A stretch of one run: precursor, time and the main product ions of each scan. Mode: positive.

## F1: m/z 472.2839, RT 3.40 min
89.059 507
91.064 171
103.075 195
114.062 164
133.085 884
177.108 999
193.048 214
221.137 237
237.080 316
243.146 300
341.124 192
353.231 218
370.701 188
441.274 206

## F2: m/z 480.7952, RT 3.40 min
88.868 257
89.062 654
133.087 999
177.113 597
194.054 241
221.141 503
228.119 225
265.159 228
309.200 340
375.663 230
403.108 233
472.282 525
472.759 281
479.243 276

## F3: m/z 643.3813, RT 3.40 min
109.029 495
133.078 472
153.058 781
223.133 527
261.121 726
283.169 995
393.222 601
394.215 721
437.230 999
482.268 522
567.286 606
569.312 504
608.816 546
620.887 500

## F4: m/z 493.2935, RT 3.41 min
89.061 209
133.085 288
177.109 359
193.049 510
237.075 226
283.149 88
286.076 107
475.210 474
483.781 117
484.248 96
484.275 163
491.300 115
491.786 84
493.300 999

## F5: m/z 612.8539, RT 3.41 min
101.054 548
110.068 593
196.130 748
273.126 561
283.171 851
285.148 999
333.126 541
389.270 580
441.212 722
531.187 780
567.305 954
601.552 619
610.063 690
610.401 593

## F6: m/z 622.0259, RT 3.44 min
156.075 50
204.090 32
230.075 49
291.940 38
311.079 751
312.081 173
313.084 88
331.954 69
333.056 34
477.982 55
540.010 30
596.850 31
619.114 31
622.027 999

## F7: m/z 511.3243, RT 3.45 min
90.069 361
104.044 465
113.059 281
133.087 999
177.111 434
220.884 274
221.134 437
318.701 381
333.056 493
494.209 350
502.824 312
505.294 330
508.282 427
508.818 288

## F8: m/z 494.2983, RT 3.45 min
86.095 347
89.062 563
133.086 999
177.122 379
221.140 547
241.152 426
295.180 500
309.187 558
333.066 300
371.105 484
409.166 321
460.245 457
479.501 426
491.272 489

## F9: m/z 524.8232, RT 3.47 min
89.057 451
89.109 212
102.068 429
133.086 999
177.113 207
199.120 227
208.137 207
221.135 390
256.179 237
386.705 202
485.000 192
486.239 207
522.265 316
523.271 402

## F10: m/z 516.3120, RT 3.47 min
89.060 338
133.087 999
147.066 129
147.102 157
155.099 199
175.097 125
177.109 285
193.057 139
199.126 246
228.123 129
265.161 123
294.823 145
465.055 125
472.814 135

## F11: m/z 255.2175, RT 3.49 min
98.098 555
120.035 353
196.099 289
209.160 242
255.221 999

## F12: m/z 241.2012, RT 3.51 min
81.070 10
96.091 10
123.116 123
140.144 27
141.144 11
157.082 14
170.137 7
183.179 6
185.116 13
195.064 7
195.209 6
205.124 8
239.173 7
241.202 999

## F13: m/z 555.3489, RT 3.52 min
89.057 702
133.085 717
151.069 420
177.115 739
342.267 457
376.262 494
376.775 457
395.231 526
493.769 425
501.306 526
546.843 999
550.312 489
552.492 516
553.290 659

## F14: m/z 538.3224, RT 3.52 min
89.061 925
133.084 521
134.092 527
147.089 533
147.100 472
177.115 999
189.064 570
191.093 809
221.132 484
281.101 656
282.113 515
366.038 503
401.173 521
519.241 815

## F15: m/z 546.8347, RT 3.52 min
89.059 999
116.068 599
131.070 510
133.083 955
134.092 827
177.114 638
221.136 722
243.145 466
253.128 561
256.173 466
353.220 477
526.501 510
527.518 738
529.319 694

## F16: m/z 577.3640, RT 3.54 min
89.059 298
133.086 999
142.090 226
177.115 387
193.048 783
228.120 266
235.168 268
237.075 588
295.680 300
546.281 232
563.268 409
568.853 604
569.353 526
571.334 270

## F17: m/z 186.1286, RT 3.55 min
88.033 182
98.986 182
116.972 246
121.098 286
125.983 149
127.097 159
143.963 125
145.102 497
146.102 275
163.116 369
164.113 130
165.125 206
181.949 161
186.131 999

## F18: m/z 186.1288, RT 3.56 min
99.049 119
105.101 161
105.935 94
118.922 20
127.098 106
127.974 117
143.085 140
144.944 127
145.103 546
145.929 149
163.115 999
163.940 188
164.123 216
186.130 705

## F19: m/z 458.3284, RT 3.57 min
101.057 203
103.072 434
133.089 217
134.087 187
147.101 384
148.102 228
161.115 280
162.120 192
263.184 269
281.206 192
361.701 217
415.800 195
433.984 206
441.305 999

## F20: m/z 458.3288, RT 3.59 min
103.036 242
133.099 218
145.085 248
147.098 281
161.115 257
171.085 260
219.122 287
249.168 221
288.142 218
341.157 218
378.319 230
441.303 804
442.301 398
458.332 999

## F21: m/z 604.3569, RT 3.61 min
89.059 999
133.087 857
177.112 689
178.118 551
221.135 222
233.025 288
265.158 303
281.087 306
439.114 295
439.242 284
441.264 430
598.374 321
601.848 354
602.355 321

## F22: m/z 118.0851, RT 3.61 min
118.089 999
118.170 133

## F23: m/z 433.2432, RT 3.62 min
89.055 266
90.067 387
189.039 255
228.123 999
229.123 736
317.244 258
334.661 236
353.238 189
373.192 409
377.216 233
392.089 198
409.132 189
423.248 209
433.241 478

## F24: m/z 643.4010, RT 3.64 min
103.043 395
133.085 915
133.102 493
177.112 425
196.071 321
216.123 283
221.142 378
398.932 317
569.316 422
606.357 364
634.884 719
635.389 577
637.868 307
643.407 999

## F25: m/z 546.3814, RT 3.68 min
102.068 185
162.121 136
173.134 127
175.085 132
222.137 130
253.159 123
395.290 179
454.157 160
471.313 186
479.066 137
529.354 999
530.276 203
530.370 238
546.379 901

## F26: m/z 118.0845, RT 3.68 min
118.089 999
118.290 43

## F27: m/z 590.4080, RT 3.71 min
87.042 199
103.066 237
118.095 199
133.087 211
263.184 192
279.176 185
355.161 253
365.259 187
369.243 246
408.234 232
478.760 185
527.955 227
574.329 182
590.409 999

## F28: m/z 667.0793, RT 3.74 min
179.004 111
186.966 59
192.065 67
356.961 64
394.187 77
415.994 62
447.874 60
455.949 70
540.009 84
622.029 999
623.042 101
624.038 93
656.700 95
662.054 104

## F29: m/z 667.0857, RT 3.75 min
217.911 95
275.182 159
287.201 108
302.045 127
306.169 116
333.139 109
372.825 120
443.134 103
540.005 173
586.289 108
601.377 141
622.022 999
622.125 120
623.023 212

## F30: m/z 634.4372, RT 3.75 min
134.090 388
166.084 232
191.122 277
192.133 243
285.159 220
321.237 247
369.153 296
503.931 292
534.978 251
542.718 239
577.840 273
616.365 228
632.429 243
634.438 999

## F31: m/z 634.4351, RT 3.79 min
89.058 158
121.060 189
133.082 146
175.097 206
216.147 158
221.122 162
228.120 187
236.187 148
305.154 210
324.154 169
458.016 208
617.425 239
632.158 208
634.437 999

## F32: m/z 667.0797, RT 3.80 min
104.051 102
321.157 117
327.033 108
331.682 115
335.182 101
339.220 100
377.123 100
389.125 113
408.235 96
452.986 108
513.236 127
622.028 999
623.013 156
663.709 125

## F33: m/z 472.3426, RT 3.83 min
103.078 342
147.102 263
161.115 426
219.152 450
222.020 263
247.164 322
263.184 390
302.193 307
371.021 302
397.232 267
397.268 430
455.319 999
456.326 458
470.328 454

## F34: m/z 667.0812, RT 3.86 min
248.914 80
314.813 85
355.173 73
386.182 108
399.018 91
437.842 79
454.234 87
469.091 76
471.746 76
475.992 73
558.007 92
622.027 999
663.750 135
664.519 90

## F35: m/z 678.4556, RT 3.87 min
221.138 332
246.008 361
291.131 344
321.199 332
399.192 332
408.165 336
514.318 336
644.175 537
645.974 344
674.495 793
676.276 462
676.347 365
676.417 554
678.462 999

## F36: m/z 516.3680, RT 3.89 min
200.095 328
204.173 240
228.158 209
256.815 197
259.187 203
262.177 215
266.951 262
274.999 275
339.227 222
365.253 203
473.166 212
475.200 244
487.574 340
499.348 999

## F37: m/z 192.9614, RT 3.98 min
139.002 54
141.004 73
148.974 59
162.117 88
173.954 165
174.210 40
174.923 54
174.954 999
175.955 116
176.951 96
192.964 949

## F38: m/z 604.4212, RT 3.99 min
133.085 403
147.102 350
191.122 221
317.124 234
343.063 198
380.275 230
435.223 237
561.259 284
562.322 264
569.150 198
587.407 460
588.409 289
601.365 289
604.427 999

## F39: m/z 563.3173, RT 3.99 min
89.064 668
130.087 449
149.021 724
193.048 999
205.119 474
228.115 362
237.074 678
243.152 525
284.117 387
341.125 459
368.011 443
368.257 489
454.939 443
557.311 362

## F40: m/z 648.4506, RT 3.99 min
103.044 218
133.084 216
168.108 177
177.150 214
336.148 187
342.194 190
343.105 185
595.864 210
617.370 183
631.418 232
642.566 256
646.389 179
646.422 214
648.450 999

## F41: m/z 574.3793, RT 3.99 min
87.040 390
101.057 373
103.035 269
147.100 285
159.075 261
161.080 228
213.150 263
227.176 244
237.075 368
277.130 247
424.151 272
526.529 250
545.757 261
574.375 999

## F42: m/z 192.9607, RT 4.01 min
110.007 155
135.045 155
150.969 266
151.947 205
165.051 252
173.959 170
174.955 495
192.963 999

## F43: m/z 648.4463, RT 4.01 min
89.058 625
103.075 377
117.088 258
133.082 510
233.072 320
233.191 258
297.931 261
303.235 264
305.106 290
351.168 267
478.246 267
480.979 276
646.510 314
648.449 999

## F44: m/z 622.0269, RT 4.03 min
193.045 39
230.963 35
247.176 34
336.946 40
371.964 46
373.201 38
447.248 35
475.988 78
540.009 77
558.016 37
566.296 50
617.706 35
620.277 36
622.031 999

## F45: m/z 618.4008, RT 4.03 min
107.044 728
161.083 638
225.932 506
232.925 860
248.154 583
250.909 680
265.163 527
283.966 631
289.943 479
307.991 479
327.965 999
464.072 597
609.299 548
613.488 666

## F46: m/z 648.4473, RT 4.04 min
118.091 365
133.085 356
188.141 365
190.847 402
193.042 449
215.063 319
216.136 324
280.964 347
325.183 356
347.232 347
423.199 365
645.857 338
646.440 500
648.449 999

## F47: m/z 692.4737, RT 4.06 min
117.080 381
133.088 570
189.108 358
277.108 397
289.160 381
387.172 283
396.012 271
454.229 283
524.292 275
628.311 385
643.693 417
647.636 476
648.030 346
692.472 999

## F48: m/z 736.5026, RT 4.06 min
89.057 265
96.064 240
120.085 229
131.078 231
133.085 242
161.117 258
199.145 222
295.689 302
333.146 192
373.242 199
429.512 226
613.590 220
678.606 233
736.500 999

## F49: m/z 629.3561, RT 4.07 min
131.066 302
133.084 355
177.113 278
193.050 999
194.056 253
237.071 556
238.074 387
278.185 352
280.193 285
342.955 383
429.173 264
489.107 352
515.152 264
623.320 549

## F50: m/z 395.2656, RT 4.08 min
118.086 999
146.123 139
212.920 63
213.080 58
278.185 60
289.211 94
310.134 86
325.123 74
332.151 110
353.184 84
360.998 56
377.322 73
393.088 89
393.226 234

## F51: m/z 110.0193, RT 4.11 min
89.509 55
90.946 165
97.514 126
98.511 999
98.649 41

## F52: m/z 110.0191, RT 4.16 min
82.991 212
87.003 489
89.508 999
89.598 31
98.513 448
110.017 395

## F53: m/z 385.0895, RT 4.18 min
133.081 324
140.073 533
173.074 271
198.858 311
211.164 320
233.170 311
237.107 324
285.178 342
349.196 999
350.161 440
364.127 275
367.212 275
369.214 471
385.095 400

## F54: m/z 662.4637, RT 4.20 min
103.082 184
133.087 448
177.114 159
199.136 171
210.109 221
258.142 169
309.192 176
331.203 205
351.706 215
357.175 171
365.002 184
409.286 171
660.875 194
662.468 999

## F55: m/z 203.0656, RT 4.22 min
134.203 112
161.095 296
164.554 352
172.035 72
203.063 999

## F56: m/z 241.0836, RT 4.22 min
132.997 371
139.049 568
140.038 414
176.982 687
181.088 333
195.000 589
205.120 312
213.002 999
213.154 239
218.006 687
219.095 418
222.101 367
225.226 278
236.037 478

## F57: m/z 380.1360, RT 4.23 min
139.036 367
175.074 294
176.987 673
179.081 403
181.093 379
191.085 451
203.074 999
204.143 338
272.040 487
297.104 298
300.149 334
326.013 375
365.195 508
375.081 411

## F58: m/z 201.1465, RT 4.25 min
127.112 184
145.123 82
146.128 24
201.145 999

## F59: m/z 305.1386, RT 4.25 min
137.125 150
196.113 204
204.070 318
205.120 155
216.906 155
225.144 164
231.135 195
241.123 184
243.109 318
243.147 157
263.119 146
281.135 164
287.198 222
305.141 999

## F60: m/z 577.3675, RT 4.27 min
133.084 240
193.051 162
199.090 153
210.117 131
237.078 123
241.138 168
299.158 373
300.160 167
340.188 135
341.210 259
359.101 130
359.217 999
361.207 120
573.993 114

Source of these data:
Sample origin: Homo sapiens
Instrument: maXis
Preparation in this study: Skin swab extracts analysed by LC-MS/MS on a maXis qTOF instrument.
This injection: material: skin swab extract
Data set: skin swabs
Tags: skin swabs, lesions
